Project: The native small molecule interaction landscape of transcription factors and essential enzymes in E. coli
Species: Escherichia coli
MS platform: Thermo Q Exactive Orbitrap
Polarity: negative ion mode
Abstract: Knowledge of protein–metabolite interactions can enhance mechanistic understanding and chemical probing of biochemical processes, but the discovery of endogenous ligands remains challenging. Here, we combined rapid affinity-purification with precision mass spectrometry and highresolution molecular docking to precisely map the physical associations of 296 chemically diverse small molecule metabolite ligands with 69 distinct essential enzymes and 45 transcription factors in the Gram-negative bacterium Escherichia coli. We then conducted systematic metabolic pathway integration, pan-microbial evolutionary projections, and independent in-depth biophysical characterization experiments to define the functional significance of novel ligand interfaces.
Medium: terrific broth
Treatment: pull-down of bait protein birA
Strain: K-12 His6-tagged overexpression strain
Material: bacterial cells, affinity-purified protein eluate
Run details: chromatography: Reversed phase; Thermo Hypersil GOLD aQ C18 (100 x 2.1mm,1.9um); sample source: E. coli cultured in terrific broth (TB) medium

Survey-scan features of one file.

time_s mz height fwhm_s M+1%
67 858.718 3.7e5 8 -
67 601.805 3.6e5 12 -
67 1098.652 3.6e5 9 -
67 749.760 3.6e5 7 -
67 218.949 3.5e5 14 -
67 964.683 3.3e5 6 -
67 112.984 3.3e5 19 -
67 1144.630 3.3e5 7 -
67 792.239 3.2e5 9 88
67 482.871 3.1e5 13 -
67 364.906 3.1e5 10 -
67 851.747 3.0e5 7 -
67 898.204 3.0e5 7 59
67 1195.599 2.9e5 6 -
67 892.709 2.9e5 6 -
67 271.949 2.9e5 9 -
67 430.878 2.8e5 10 -
67 216.967 2.8e5 10 -
67 588.834 2.8e5 9 -
67 1354.544 2.8e5 6 -
67 244.962 2.7e5 10 -
67 789.736 2.7e5 7 97
67 522.863 2.6e5 12 -
67 1288.573 2.5e5 8 -
67 674.798 2.5e5 9 -
67 267.951 2.5e5 10 -
67 930.202 2.5e5 6 -
67 855.725 2.5e5 8 -
67 767.736 2.5e5 13 -
67 910.205 2.4e5 7 75
67 979.670 2.3e5 7 -
67 154.993 2.2e5 9 -
67 1076.641 2.2e5 7 -
67 730.775 2.2e5 6 -
67 963.187 2.2e5 6 -
67 1049.984 2.2e5 6 -
67 706.777 2.1e5 7 -
67 338.929 2.1e5 10 -
67 1215.596 2.1e5 6 -
67 1078.644 2.1e5 6 -
67 417.861 2.1e5 19 -
67 1085.304 2.1e5 7 -
67 532.882 2.0e5 6 -
67 643.796 2.0e5 12 -
67 1035.679 1.9e5 7 -
67 580.311 1.9e5 10 84
67 1141.643 1.9e5 7 -
67 673.794 1.9e5 7 -
67 812.740 1.8e5 8 -
67 272.958 1.8e5 9 -
67 966.670 1.8e5 13 -
67 626.810 1.8e5 14 -
67 645.295 1.8e5 7 -
67 732.271 1.7e5 5 -
67 983.184 1.7e5 6 -
67 732.425 1.7e5 6 -
67 734.793 1.7e5 5 -
67 726.776 1.7e5 6 -
67 1182.608 1.7e5 8 -
67 811.732 1.7e5 8 96
67 604.782 1.6e5 18 -
67 825.058 1.6e5 8 170
67 1070.646 1.6e5 7 -
67 647.291 1.6e5 7 -
67 683.770 1.6e5 8 -
67 481.898 1.6e5 8 -
67 929.716 1.5e5 5 -
67 782.787 1.5e5 6 -
67 886.725 1.5e5 7 -
67 536.842 1.5e5 9 -
67 769.771 1.4e5 9 -
67 568.831 1.4e5 9 -
67 800.764 1.4e5 8 -
67 628.828 1.4e5 8 -
67 586.816 1.4e5 12 -
67 776.717 1.4e5 15 -
67 1036.166 1.3e5 5 -
67 700.273 1.3e5 7 -
67 270.920 1.3e5 19 -
67 134.972 1.3e5 18 -
68 400.867 1.9e7 18 5
68 334.896 1.5e7 21 -
68 612.796 8.7e6 13 11
68 440.860 6.6e6 19 5
68 367.881 6.5e6 15 6
68 546.824 4.9e6 15 7
68 506.831 4.8e6 18 6
68 122.966 4.3e6 25 -
68 652.788 2.8e6 10 14
68 771.742 2.1e6 8 29
68 1014.669 1.4e6 8 17
68 579.809 1.3e6 10 13
68 480.852 1.2e6 20 -
68 453.849 9.7e5 15 -
68 950.684 9.4e5 8 13
68 1116.637 7.1e5 10 -
68 864.715 6.9e5 10 26
68 754.081 6.8e5 7 -
68 752.753 6.4e5 7 22
68 376.906 6.3e5 12 -
68 613.297 6.2e5 9 -
68 860.045 5.9e5 8 -
68 1089.635 5.8e5 8 27
68 1056.648 5.4e5 8 -
68 692.781 5.2e5 12 -
68 805.735 5.1e5 7 -
68 739.257 4.8e5 7 61
68 593.807 4.3e5 7 -
68 696.776 4.0e5 12 -
68 694.756 3.7e5 13 -
68 825.225 3.4e5 8 -
68 1162.612 3.3e5 6 -
68 845.221 3.2e5 8 79
68 873.707 3.0e5 8 -
68 878.208 3.0e5 7 121
68 1037.155 2.7e5 6 162
68 588.793 2.7e5 14 -
68 670.754 2.7e5 18 -
68 336.900 2.6e5 21 -
68 895.700 2.5e5 6 91
68 705.770 2.4e5 7 -
68 931.190 2.4e5 8 -
68 917.697 2.4e5 7 -
68 813.732 2.4e5 7 -
68 269.927 2.4e5 21 -
68 860.379 2.3e5 9 86
68 984.173 2.3e5 6 114
68 408.883 2.1e5 8 -
68 853.703 2.0e5 13 -
68 1017.664 2.0e5 6 -
68 944.353 1.9e5 9 -
68 803.069 1.9e5 8 -
68 336.911 1.8e5 14 -
68 128.979 1.8e5 10 -
68 879.363 1.8e5 9 -
68 335.397 1.8e5 15 -
68 1226.592 1.8e5 6 -
68 1004.168 1.7e5 6 -
68 959.667 1.7e5 9 -
68 754.416 1.7e5 7 -
68 906.684 1.7e5 16 -
68 1057.150 1.6e5 7 -
68 621.814 1.6e5 9 -
68 1177.937 1.6e5 9 -
68 1082.659 1.6e5 8 -
68 232.965 1.6e5 13 -
68 820.716 1.6e5 13 -
68 127.000 1.6e5 12 -
68 1268.576 1.4e5 7 -
68 470.871 1.4e5 10 -
68 137.026 1.3e5 12 -
68 230.927 1.3e5 20 -
68 1160.628 1.3e5 9 -
68 822.753 1.3e5 9 -
69 347.885 4.7e6 16 5
69 256.926 2.5e6 18 -
69 402.883 1.7e6 16 -
69 526.827 5.9e5 13 -
69 368.383 5.5e5 18 65
69 641.775 3.6e5 15 -
69 555.806 3.3e5 14 -
69 780.761 2.1e5 9 -
69 343.896 2.0e5 20 -
69 381.879 1.8e5 14 -
69 164.955 1.7e5 27 -
69 246.942 1.7e5 14 -
69 926.681 1.6e5 12 -
69 302.931 1.4e5 9 -
69 931.022 1.3e5 9 189
69 1032.647 1.3e5 12 -
70 747.739 3.3e5 10 -
70 714.752 3.1e5 13 -
70 449.843 3.0e5 20 -
70 277.924 2.5e5 20 -
70 800.722 2.1e5 13 -
70 630.784 1.8e5 14 -
70 454.351 1.3e5 9 -
72 294.903 5.7e6 21 4
72 312.914 1.7e6 20 -
72 140.977 1.4e6 28 -
72 401.369 7.2e5 16 -
72 335.899 5.9e5 19 -
72 314.899 5.2e5 16 -
72 590.814 3.6e5 15 -
72 354.892 2.6e5 16 -
72 482.829 2.2e5 18 -
73 228.931 1.6e7 24 3
73 162.959 1.5e7 25 1
73 268.924 8.6e6 22 -
73 188.938 4.0e6 25 2
73 184.967 1.9e6 32 -
73 206.949 1.8e6 25 -
73 484.849 5.3e5 20 -
73 348.387 4.7e5 16 -
73 396.861 4.3e5 19 -
73 272.921 4.0e5 26 -
73 376.864 3.4e5 18 -
73 402.871 2.5e5 20 -
73 389.877 2.1e5 15 -
73 429.846 1.8e5 21 -
